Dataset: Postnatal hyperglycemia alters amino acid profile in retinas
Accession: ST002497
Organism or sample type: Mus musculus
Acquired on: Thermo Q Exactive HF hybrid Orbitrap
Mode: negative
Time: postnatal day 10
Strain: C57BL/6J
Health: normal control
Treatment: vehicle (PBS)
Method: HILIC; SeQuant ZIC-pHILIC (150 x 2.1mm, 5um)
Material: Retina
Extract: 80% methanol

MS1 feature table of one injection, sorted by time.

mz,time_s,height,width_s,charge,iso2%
100.566,682,2.4e4,9,-,-
335.095,682,2.4e4,23,-,-
115.445,682,2.0e4,21,-,-
249.092,683,9.6e4,16,-,-
248.952,683,5.5e4,9,-,-
875.096,683,4.1e4,14,1,-
128.006,683,3.6e4,21,-,-
628.526,683,3.1e4,40,-,-
253.013,683,3.1e4,16,-,-
123.881,683,2.8e4,14,-,-
124.037,683,2.3e4,22,-,-
320.064,683,2.2e4,15,-,-
187.003,683,1.4e4,18,-,-
83.494,685,1.0e5,14,-,-
261.072,685,8.2e4,10,-,-
126.027,685,5.6e4,18,-,-
306.172,685,4.7e4,18,-,-
396.018,685,4.6e4,24,-,-
124.106,685,4.5e4,14,-,-
200.055,685,3.5e4,16,-,-
124.024,685,3.4e4,18,-,-
123.986,685,3.4e4,16,-,-
197.974,685,3.1e4,22,-,-
328.058,685,2.9e4,26,-,-
353.550,685,2.8e4,22,-,-
272.007,685,2.5e4,28,-,-
91.039,685,2.3e4,18,-,-
157.133,685,2.2e4,41,-,-
272.088,686,8.2e4,18,-,-
123.957,686,7.5e4,17,-,-
314.066,686,4.3e4,14,-,-
123.991,686,4.0e4,8,-,-
309.075,686,3.7e4,16,-,-
101.071,686,2.6e4,12,-,-
88.387,686,1.6e4,58,-,-
167.043,687,1.0e5,14,-,-
292.058,687,6.9e4,20,-,-
222.886,687,5.7e4,9,-,-
204.050,687,4.1e4,17,-,-
217.082,687,3.6e4,14,-,-
367.989,687,3.2e4,18,-,-
811.588,687,2.0e4,8,-,-
194.868,687,2.0e4,82,-,-
254.033,687,1.8e4,8,-,-
78.295,687,1.6e4,44,-,-
146.058,689,1.0e5,16,-,-
411.074,689,3.6e4,19,-,-
382.100,690,9.6e4,13,-,-
96.976,690,8.1e4,28,-,-
272.072,690,2.8e4,8,-,-
129.091,690,2.6e4,11,-,-
133.889,691,1.7e4,26,-,-
453.073,691,1.5e4,5,-,-
166.017,693,4.2e4,14,-,-
646.048,693,3.0e4,5,-,-
341.108,693,3.0e4,15,-,-
771.062,693,2.5e4,11,-,-
229.043,693,2.4e4,14,-,-
322.077,693,1.4e4,10,-,-
297.972,694,6.3e4,10,-,-
521.033,694,5.5e4,28,-,-
338.072,694,4.7e4,10,-,-
130.086,694,4.4e4,208,-,-
466.123,694,2.7e4,11,-,-
110.035,694,2.0e4,14,-,-
135.030,694,2.0e4,27,-,-
281.248,694,1.8e4,90,-,-
171.101,694,1.5e4,11,-,-
432.087,696,9.4e4,7,-,-
350.072,696,7.5e4,10,-,-
94.996,696,3.7e4,76,-,-
366.067,696,2.5e4,9,-,-
320.010,696,2.1e4,6,-,-
418.000,696,2.0e4,7,-,-
155.064,696,2.0e4,30,-,-
226.272,696,1.9e4,24,-,-
235.169,696,1.6e4,31,-,-
293.099,697,9.2e4,12,-,-
454.126,697,5.3e4,9,-,-
328.127,697,3.4e4,13,-,-
121.040,697,2.4e4,29,-,-
258.038,697,2.1e4,8,-,-
136.050,697,2.0e4,11,-,-
171.066,697,1.6e4,11,-,-
128.060,697,1.5e4,14,-,-
123.055,697,1.4e4,11,-,-
146.141,699,4.2e4,9,-,-
174.165,699,4.1e4,13,-,-
134.048,699,3.6e4,13,-,-
145.981,699,2.3e4,16,-,-
321.037,699,2.3e4,6,-,-
146.172,699,1.5e4,12,-,-
113.034,700,5.0e4,19,-,-
151.055,700,4.3e4,17,-,-
145.051,700,3.5e4,10,-,-
174.087,700,2.7e4,19,-,-
476.108,700,2.6e4,8,-,-
96.986,700,2.5e4,18,-,-
159.066,700,2.5e4,12,-,-
102.036,700,2.5e4,17,-,-
174.164,700,2.4e4,17,-,-
151.061,700,2.1e4,9,-,-
120.055,700,1.9e4,11,-,-
85.011,700,1.7e4,21,-,-
121.051,700,1.6e4,12,-,-
89.042,700,1.5e4,8,-,-
468.129,700,1.4e4,9,-,-
213.016,700,1.4e4,20,-,-
157.050,700,1.4e4,16,-,-
349.088,702,5.5e4,15,-,-
107.065,702,4.9e4,11,-,-
314.112,702,3.7e4,16,-,-
98.973,702,2.4e4,15,-,-
202.002,702,2.3e4,15,-,-
504.159,702,1.5e4,6,-,-
489.142,702,1.4e4,20,-,-
337.062,702,1.3e4,9,-,-
107.035,703,1.1e5,18,-,-
476.165,703,7.0e4,10,-,-
109.039,703,6.0e4,16,-,-
145.948,703,3.6e4,13,-,-
343.075,703,3.4e4,9,-,-
659.231,703,3.2e4,10,-,-
498.147,703,3.1e4,7,-,-
335.125,703,2.4e4,10,-,-
245.056,703,2.3e4,11,-,-
637.193,703,1.8e4,7,-,-
174.672,703,1.2e4,11,-,-
357.106,705,5.8e4,11,-,-
181.013,705,3.8e4,18,-,-
154.026,705,3.8e4,14,-,-
228.063,705,3.3e4,16,-,-
131.034,705,3.1e4,32,-,-
512.177,705,2.8e4,8,-,-
695.244,705,2.0e4,11,-,-
185.154,705,1.7e4,8,-,-
534.160,705,1.3e4,8,-,-
168.042,706,8.1e4,15,-,-
351.093,706,6.2e4,14,-,-
196.022,706,4.3e4,14,-,-
123.992,706,4.2e4,15,-,-
243.074,706,4.1e4,14,-,-
226.048,706,3.0e4,16,-,-
222.886,706,2.9e4,10,-,-
322.036,706,2.3e4,11,-,-
91.039,706,1.8e4,7,-,-
187.001,706,1.7e4,11,-,-
125.000,706,1.1e4,11,-,-
280.035,707,9.5e4,13,-,-
132.056,707,8.6e4,5,-,-
365.124,707,2.9e4,14,-,-
205.831,707,1.8e4,10,-,-
462.149,707,1.6e4,5,-,-
173.410,707,1.5e4,10,-,-
115.022,707,1.2e4,21,-,-
301.065,709,4.1e4,11,-,-
93.018,709,4.1e4,20,-,-
266.040,709,2.2e4,20,-,-
548.190,709,2.1e4,8,-,-
91.005,709,1.8e4,23,-,-
161.044,710,1.0e5,23,1,-
180.951,710,3.7e4,14,-,-
243.991,710,3.2e4,15,-,-
96.952,710,2.1e4,11,-,-
118.950,710,2.0e4,14,-,-
449.106,710,1.8e4,12,-,-
100.039,710,1.5e4,94,-,-
159.029,711,2.9e4,30,-,-
264.108,711,2.8e4,15,-,-
320.106,711,2.3e4,5,-,-
150.033,711,1.9e4,16,-,-
328.041,711,1.7e4,8,-,-
520.143,711,1.7e4,11,-,-
134.036,711,1.7e4,15,-,-
143.034,711,1.4e4,14,-,-
142.050,711,1.3e4,21,-,-
300.048,713,7.2e4,22,-,-
329.060,713,2.4e4,10,-,-
137.068,713,2.3e4,8,-,-
272.053,713,1.7e4,17,-,-
88.054,713,1.7e4,10,-,-
161.056,713,1.5e4,14,-,-
174.946,713,1.4e4,10,-,-
343.127,713,1.3e4,10,-,-
82.040,713,1.2e4,43,-,-
182.042,713,1.2e4,8,-,-
133.026,714,8.6e4,14,-,-
337.078,714,5.5e4,11,-,-
247.039,714,3.1e4,14,-,-
136.042,714,3.1e4,14,-,-
354.072,714,3.0e4,11,-,-
448.133,714,2.1e4,10,-,-
137.103,714,1.9e4,47,-,-
470.115,714,1.8e4,8,-,-
72.008,714,1.7e4,25,-,-
187.987,714,1.6e4,14,-,-
359.059,714,1.3e4,11,-,-
343.091,716,2.8e4,16,-,-
279.026,716,2.7e4,10,-,-
290.033,716,2.3e4,14,-,-
